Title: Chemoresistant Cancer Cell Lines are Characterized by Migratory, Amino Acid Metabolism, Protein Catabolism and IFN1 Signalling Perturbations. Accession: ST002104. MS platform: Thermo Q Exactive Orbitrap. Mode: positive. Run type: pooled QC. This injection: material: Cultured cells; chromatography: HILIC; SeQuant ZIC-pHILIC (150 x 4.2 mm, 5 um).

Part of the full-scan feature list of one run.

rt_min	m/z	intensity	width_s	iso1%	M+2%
3.01	838.5573	7.0e6	7	53	-
3.01	792.5739	6.2e6	8	51	24
3.02	492.3237	1.6e7	6	33	7
3.07	934.6399	7.1e6	7	59	23
3.08	1194.8191	1.6e7	7	76	35
3.10	351.2890	5.5e6	33	26	-
3.11	386.3263	1.4e7	14	20	-
3.11	473.3181	7.0e6	11	38	-
3.11	370.3031	5.4e6	14	-	-
3.13	680.4785	1.6e8	10	47	12
3.13	663.4531	4.3e7	10	47	16
3.13	490.3445	9.7e6	10	31	-
3.13	1070.7546	6.0e6	7	72	25
3.14	750.4057	7.8e7	14	49	52
3.14	149.0231	1.6e7	25	11	-
3.16	391.2840	1.4e8	14	29	-
3.16	709.3766	1.0e7	14	49	54
3.16	403.2324	7.8e6	13	21	-
3.19	742.6363	2.9e7	14	45	9
3.19	756.5520	1.5e7	23	-	-
3.20	376.3417	2.4e7	43	26	-
3.20	806.5674	9.5e6	16	53	-
3.20	741.6387	7.3e6	16	-	-
3.22	808.5829	1.6e7	22	52	-
3.22	339.3449	1.6e7	42	-	-
3.22	782.5674	1.5e7	23	52	-
3.22	832.5836	8.2e6	15	49	-
3.22	586.5401	5.7e6	17	33	-
3.24	730.5371	3.0e7	21	48	-
3.24	834.5985	7.1e6	21	57	-
3.24	532.3848	6.9e6	15	27	-
3.24	576.4103	5.5e6	16	45	-
3.24	620.4364	5.5e6	14	44	-
3.25	810.5989	1.5e7	27	47	-
3.25	359.3153	1.1e7	46	-	-
3.25	705.5237	8.1e6	23	-	-
3.27	338.3415	6.9e7	42	-	-
3.27	784.5834	3.3e7	28	51	-
3.27	757.5558	8.7e6	21	-	-
3.27	794.6064	6.7e6	28	55	-
3.28	714.6048	4.6e7	50	48	11
3.28	744.5971	1.0e7	7	-	-
3.30	758.5678	1.0e8	30	50	-
3.30	713.6079	1.2e7	51	-	-
3.31	786.5992	1.2e8	43	48	-
3.31	760.5829	1.1e8	48	46	13
3.31	732.5525	9.3e7	30	47	-
3.31	704.5207	2.1e7	23	-	-
3.31	746.6024	1.4e7	11	-	-
3.31	812.6138	1.0e7	36	46	-
3.31	744.5864	8.5e6	12	50	-
3.31	87.4000	6.2e6	43	-	-
3.31	770.6087	5.5e6	40	46	-
3.34	718.5766	1.5e7	41	50	-
3.34	814.6282	6.0e6	52	-	-
3.36	706.5357	1.3e7	30	35	11
3.37	279.1589	2.0e7	19	19	-
3.39	747.6057	5.9e6	14	-	-
3.40	376.2589	2.4e7	28	27	-
3.40	734.5618	1.3e7	34	-	-
3.40	390.3209	1.1e7	24	28	-
3.42	393.2857	1.2e8	30	26	4
3.42	788.6103	2.5e7	52	32	10
3.42	369.2996	2.0e7	33	-	-
3.42	703.5737	1.4e7	40	44	14
3.42	772.6194	6.3e6	48	-	-
3.43	387.3101	2.5e8	14	25	4
3.43	746.6117	1.4e7	42	-	-
3.43	701.5584	7.7e6	25	-	-
3.45	404.3368	2.8e7	14	24	-
3.49	687.5764	2.1e7	42	-	-
3.49	409.2923	6.9e6	14	22	-
3.54	686.5733	4.8e7	42	-	-
3.54	290.1419	1.2e7	11	19	-
3.54	452.3733	7.0e6	31	34	-
3.54	658.5427	6.1e6	26	-	-
3.55	348.3105	2.7e7	36	18	-
3.55	331.2840	1.6e7	35	-	-
3.55	747.6151	6.8e6	35	-	-
3.60	685.5765	1.2e7	41	-	-
3.60	353.2661	6.0e6	33	-	-
3.61	454.3891	1.7e7	33	39	-
3.61	688.5782	5.9e6	32	-	-
3.63	367.1319	6.3e7	11	19	4
3.67	428.3727	1.6e7	32	-	-
3.70	426.3576	1.3e8	30	28	-
3.70	524.3709	5.9e6	32	-	-
3.79	207.1591	4.8e7	11	11	2
3.79	224.1855	3.6e7	11	10	-
3.79	424.3413	1.1e7	28	25	-
3.79	340.7609	8.7e6	24	-	-
3.82	400.3418	8.4e7	29	27	-
3.82	496.3399	1.2e7	27	-	-
3.82	522.3555	9.6e6	27	-	-
3.84	398.3262	2.4e7	24	25	-
3.84	186.1125	5.5e6	13	15	-
3.85	335.1057	1.9e8	11	18	4
3.85	352.1322	7.4e7	12	20	4
3.85	176.0705	2.2e7	11	11	-
3.85	340.2593	2.0e7	25	-	-
3.87	357.0875	8.0e6	12	18	-
3.88	160.0426	5.8e7	13	8	5
3.93	172.0968	1.2e7	9	11	-
3.94	372.3105	3.5e7	25	23	3
3.97	410.3261	5.4e6	18	30	-
4.02	558.4537	6.2e7	29	-	-
4.03	557.4570	1.7e7	29	-	-
4.06	309.1265	5.8e7	29	17	-
4.06	559.4569	2.2e7	29	-	-
4.06	680.5159	6.5e6	31	-	-
4.15	680.5230	6.0e6	19	31	-
4.23	586.4854	5.1e7	28	-	-
4.26	185.1537	1.1e7	29	-	-
4.26	203.1642	5.5e6	29	-	-
4.27	220.1907	8.1e6	24	15	-
4.27	167.1431	7.2e6	25	-	-
4.27	430.3334	6.2e6	20	23	-
4.31	585.4885	1.3e7	28	-	-
4.32	587.4885	1.9e7	29	22	-
4.37	454.3469	1.5e7	19	17	-
4.40	180.1019	1.9e7	6	14	-
4.41	244.2012	3.7e7	5	-	-
4.41	352.1322	2.1e7	5	18	-
4.41	240.1229	1.4e7	4	-	-
4.41	176.0742	1.3e7	5	8	-
4.41	281.0952	1.2e7	5	15	5
4.41	190.0897	8.9e6	10	11	-
4.41	256.1755	6.9e6	5	18	11
4.41	239.1489	6.1e6	5	-	-
4.41	234.2063	5.9e6	6	12	-
4.43	204.1231	3.8e7	4	9	-
4.43	599.4013	2.3e7	4	31	-
4.43	425.1376	2.0e7	5	22	6
4.43	238.1073	1.3e7	4	-	-
4.43	236.1855	1.2e7	4	-	-
4.43	515.1699	8.9e6	4	29	-
4.43	226.1074	8.6e6	4	-	-
4.43	252.1441	8.6e6	4	-	-
4.43	217.1070	7.0e6	4	-	-
4.43	243.1337	6.5e6	4	-	-
4.43	219.1590	6.4e6	4	-	-
4.43	528.1790	6.0e6	5	32	-
4.43	235.1177	5.7e6	4	-	-
4.43	616.4276	5.4e6	4	39	-
4.44	456.1256	7.8e7	10	23	10
4.44	194.0812	6.0e7	7	12	-
4.44	195.1228	8.9e6	6	-	-
4.46	227.1753	1.3e8	9	13	13
4.61	481.2113	5.5e6	14	28	7
4.67	192.0689	1.7e7	13	7	7
4.73	373.2329	1.1e8	20	20	-
4.73	615.4029	8.0e6	22	-	-
4.74	180.0656	5.6e6	16	-	-
4.76	171.1128	7.4e6	71	-	-
4.83	174.0761	1.2e7	12	9	-
4.83	128.0707	8.3e6	13	7	-
4.83	349.2641	5.9e6	28	-	-
4.90	246.1698	7.3e7	15	14	2
4.97	213.0988	6.0e6	74	-	-
5.03	212.0950	7.7e7	75	-	-
5.03	105.9536	1.1e7	107	4	-
5.23	144.9821	5.0e8	111	-	-
5.23	103.9554	2.5e7	110	-	-
5.23	192.8875	7.8e6	124	-	-
5.24	114.0914	4.4e7	76	8	-
5.24	353.1161	4.3e7	41	-	-
5.29	147.9835	1.0e7	108	-	-
5.35	160.0757	1.1e7	73	-	-
5.35	118.0863	7.2e6	100	-	-
5.38	146.9803	2.3e8	111	-	-
5.38	233.9147	1.2e8	123	-	-
5.38	235.9128	1.1e8	123	6	-
5.38	145.9853	2.2e7	111	10	-
5.38	354.1193	8.0e6	42	-	-
5.58	237.9110	2.7e7	121	6	-
5.65	234.9188	7.0e6	120	-	-
5.68	194.8857	7.1e6	121	-	-
5.83	322.8472	5.8e7	139	7	-
5.83	326.8435	3.3e7	139	-	-
5.94	148.0427	6.3e6	35	-	-
5.97	324.8453	7.6e7	147	7	-
6.00	328.8416	5.5e6	139	-	-
6.26	417.7745	7.0e6	112	-	-
6.33	411.7798	1.8e7	115	-	-
6.35	415.7762	2.1e7	114	-	-
6.52	413.7781	3.2e7	115	-	-
6.52	504.7092	1.2e7	91	-	-
6.61	185.1537	6.1e6	44	-	-
6.77	309.1265	1.0e7	68	-	-
6.83	502.7111	1.3e7	90	-	-
6.83	500.7130	6.1e6	90	-	-
7.05	340.2592	2.2e8	16	40	-
7.06	470.3701	1.2e8	13	27	4
7.08	453.3434	3.7e8	13	25	4
7.08	696.5373	4.0e7	12	42	11
7.09	679.5106	1.8e8	13	44	10
7.09	453.8451	1.5e7	9	9	-
7.09	244.2012	9.4e6	6	-	-
7.09	176.0740	5.9e6	6	-	-
7.11	227.1753	5.0e8	6	12	3
7.11	352.1323	2.2e7	5	17	-
7.11	281.0952	1.6e7	4	-	-
7.11	218.2115	1.1e7	8	16	-
7.11	204.1230	9.5e6	4	-	-
7.11	151.0965	7.5e6	5	-	-
7.11	238.1072	5.9e6	4	-	-
7.12	190.0533	6.8e6	4	-	-
7.12	267.1453	5.5e6	5	-	-
7.14	355.0631	2.7e8	5	21	3
7.14	194.0812	7.1e7	5	10	-
7.14	134.0812	2.7e7	5	-	-
7.14	136.0613	1.1e7	5	-	-
7.14	652.1525	9.3e6	4	-	-
7.14	279.0909	7.9e6	5	12	-
7.14	181.1084	7.8e6	5	-	-
7.15	298.0966	2.5e8	5	12	4
7.15	425.1375	2.9e7	5	22	-
7.15	192.0689	2.6e7	4	-	-
7.15	180.0656	2.3e7	4	-	-
7.15	162.0584	1.9e7	5	8	-
7.15	515.1698	1.4e7	5	27	-
7.15	174.0761	1.4e7	5	-	-
7.15	174.0547	8.5e6	4	-	-
7.15	316.1290	8.4e6	4	-	-
7.15	206.0846	6.7e6	4	-	-
7.15	413.2881	6.0e6	5	-	-
7.15	260.1856	6.0e6	4	-	-
7.15	144.0656	5.9e6	4	-	-
7.17	123.0554	8.9e8	5	6	-
7.17	167.0928	2.2e8	6	8	-
7.17	148.0427	5.9e7	9	-	-
7.17	128.0706	8.8e6	5	-	-
7.18	263.0959	2.8e7	9	13	5
7.20	246.1698	2.3e8	12	14	2
7.26	176.0376	2.5e7	15	7	-
7.26	127.0390	1.6e7	14	9	-
7.32	456.1256	8.4e7	16	24	10
7.33	126.0663	8.9e6	14	7	-
7.55	324.8454	5.4e7	145	-	-
7.55	322.8472	4.5e7	143	-	-
7.55	326.8435	2.6e7	144	-	-
7.58	146.0270	6.4e6	15	-	-
7.64	271.0744	2.1e7	15	12	5
7.73	273.0293	8.2e6	13	-	-
7.74	170.0811	1.0e9	13	9	1
7.74	152.0706	5.1e7	14	10	-
7.74	347.1405	1.1e7	9	18	-
7.74	137.0458	5.6e6	13	-	-
7.76	134.0600	1.4e7	13	9	-
7.76	361.9618	1.1e7	12	13	81
7.77	170.0659	7.9e6	12	-	-
7.86	615.4028	9.9e6	24	-	-
7.88	232.1539	1.2e9	15	12	1
7.88	85.0285	7.9e6	14	-	-
7.92	168.0656	3.3e7	15	-	-
7.92	150.0550	1.0e7	15	-	-
7.94	481.2115	7.0e6	15	30	-
8.14	206.0814	6.0e6	13	-	-
8.32	220.0821	7.4e6	12	-	-
8.33	234.0769	7.8e6	29	10	-
8.42	233.9147	1.1e8	179	-	-
8.42	235.9129	1.0e8	179	-	-
8.42	268.1038	9.9e6	15	10	-
8.42	191.0485	9.9e6	18	8	8
8.42	180.0656	9.6e6	13	-	-
8.42	148.0427	6.9e6	19	-	-
8.47	305.1242	1.7e7	21	19	-
8.50	228.2684	1.8e7	55	17	-
8.50	242.0997	1.8e7	45	11	15
8.50	176.0376	6.0e6	32	-	-
8.52	461.2103	8.3e6	13	20	29
8.59	202.1074	7.2e6	14	-	-
8.61	220.1178	4.8e8	16	10	16
8.61	134.0271	1.0e8	19	-	-
8.61	138.0342	6.0e6	18	-	-
8.61	441.2263	5.8e6	11	-	-
8.64	572.2271	6.2e6	11	35	-
8.65	574.2248	7.8e6	12	34	15
8.68	309.1264	1.7e7	15	22	3
8.71	353.1160	3.7e8	15	18	4
8.71	258.1081	6.1e6	15	-	-
8.73	198.0873	8.7e7	15	8	-
8.73	705.2248	3.2e7	12	39	19
8.73	328.1387	9.9e6	24	20	-
8.74	727.2071	9.0e6	15	-	-
8.76	375.0980	9.6e6	29	-	-
8.88	192.8875	6.8e6	141	-	-
8.89	237.9110	2.3e7	178	-	-
8.94	205.0819	1.2e7	15	-	-
8.94	255.0974	5.5e6	16	16	-
8.95	218.1386	1.2e8	14	12	1
8.95	290.1232	1.8e7	15	-	-
8.98	146.9803	1.9e8	169	5	-
9.00	136.0618	6.4e6	14	-	-
9.03	146.0812	1.9e7	18	7	-
9.08	132.0656	2.2e7	19	-	-
9.08	234.0769	8.3e6	25	10	-
9.11	241.1545	7.4e6	13	12	-
9.15	144.9822	4.3e8	169	4	-
9.15	103.9554	2.1e7	167	-	-
9.15	105.9536	9.3e6	169	-	-
9.15	236.9170	5.9e6	152	-	-
9.17	171.0764	1.0e7	15	8	-
9.17	234.9188	6.8e6	141	-	-
9.17	194.8857	6.0e6	143	-	-
9.26	144.0656	5.7e6	39	-	-
9.27	373.2329	3.7e7	34	20	-
9.27	166.0724	1.1e7	14	-	-
9.27	114.0572	7.1e6	14	-	-
9.27	114.0773	6.3e6	5	-	-
9.27	114.0526	5.5e6	4	-	-
9.29	217.0144	2.2e7	17	-	-
9.30	114.0663	1.2e9	12	5	-
9.30	289.0466	8.3e7	12	-	-
9.30	219.0126	9.8e6	16	9	-
9.30	305.9471	7.3e6	14	13	92
9.32	227.1250	1.1e8	9	8	-
9.32	115.0635	1.3e7	13	6	-
9.35	114.0548	6.9e6	9	-	-
9.36	291.0447	3.9e7	12	-	-
9.36	290.0505	6.8e6	12	-	-
9.38	130.1591	1.1e7	54	-	-
9.38	325.1537	1.0e7	15	-	-
9.38	114.0589	6.8e6	9	-	-
9.48	178.0862	7.9e6	16	-	-
9.54	141.0659	7.8e6	37	-	-
9.56	212.0951	1.6e8	48	8	5
9.56	294.1545	3.0e7	22	17	-
9.56	171.1128	6.3e6	184	-	-
9.58	377.1738	1.0e7	25	23	-
9.65	118.0652	1.1e7	16	11	36
9.67	166.0862	2.1e9	15	10	1
9.67	120.0809	4.7e8	15	9	-
9.67	331.1650	2.6e7	14	25	-
9.67	103.0542	1.2e7	15	-	-
9.67	557.1582	9.0e6	12	35	47
9.67	167.0837	7.0e6	18	-	-
9.67	129.1047	6.2e6	15	-	-
9.68	176.1135	3.7e7	16	-	-
9.68	131.0491	1.1e7	14	9	-
9.68	392.0791	7.6e6	12	33	47
9.70	166.1011	1.4e7	15	-	-
9.70	166.0668	8.2e6	6	-	-
9.70	166.1128	8.2e6	11	-	-
9.70	166.1423	6.3e6	10	-	-
9.71	149.0597	9.8e6	16	14	-
9.77	404.1847	1.1e8	19	19	5
9.89	228.0976	6.7e6	13	-	-
9.98	148.0968	8.7e6	13	-	-
10.17	219.0974	1.7e7	12	9	33
10.24	204.1231	3.0e8	18	10	1
10.24	132.1123	1.6e7	14	-	-
10.27	132.1019	2.1e9	15	7	-
10.27	86.0965	1.0e8	15	7	-
10.27	139.1191	4.8e7	14	-	-
10.27	324.1102	9.2e6	8	13	37
10.27	133.0993	8.1e6	14	-	-
10.27	173.1284	6.7e6	18	-	-
10.27	377.2173	5.6e6	17	-	-
10.32	132.0832	1.1e7	5	-	-
10.32	132.1428	5.5e6	14	-	-
10.33	261.1442	2.6e7	22	15	-
10.33	132.0883	8.1e6	10	-	-
10.35	209.0920	1.3e7	15	13	-
10.35	132.1215	8.4e6	13	-	-
10.36	115.0866	7.8e6	13	-	-
10.48	130.0499	4.6e8	18	6	1
10.48	259.0922	1.5e8	15	12	12
10.50	499.1866	9.8e6	16	25	14
10.51	737.2847	6.6e6	49	37	-
10.53	716.3051	1.0e7	18	60	21
10.53	171.0764	9.0e6	16	-	-
10.56	162.0760	1.3e7	11	9	-
10.56	239.1388	7.6e6	15	-	-
10.57	715.3028	2.8e7	19	-	-
10.57	368.1483	1.6e7	16	-	-
10.59	130.0864	8.6e6	11	-	-
10.63	239.1055	2.0e9	23	8	4
10.63	477.2047	2.6e8	21	20	10
10.63	450.1940	6.7e6	15	-	-
10.68	239.0730	9.2e6	12	-	-
10.68	846.3966	6.2e6	13	-	-
10.71	370.2002	4.6e8	15	17	5
10.71	118.0756	6.1e6	15	-	-
10.71	356.1845	5.4e6	14	-	-
10.75	118.0935	9.0e6	14	-	-
10.75	120.0903	6.1e6	14	-	-
10.77	132.0915	1.2e7	15	-	-
10.77	118.0776	9.3e6	13	-	-
10.78	324.1102	6.7e6	11	18	41
10.80	132.1019	1.6e9	17	7	-
10.80	118.0863	1.3e9	14	6	-
10.80	86.0965	9.2e7	17	8	-
10.80	221.0346	5.5e6	16	-	-
10.83	132.0876	6.5e6	13	-	-
10.87	539.1189	6.4e6	13	-	-
10.90	121.0721	2.7e7	9	-	-
10.93	499.1866	7.6e6	12	20	9
10.93	343.1896	7.1e6	22	-	-
10.99	280.1390	7.4e6	34	14	-
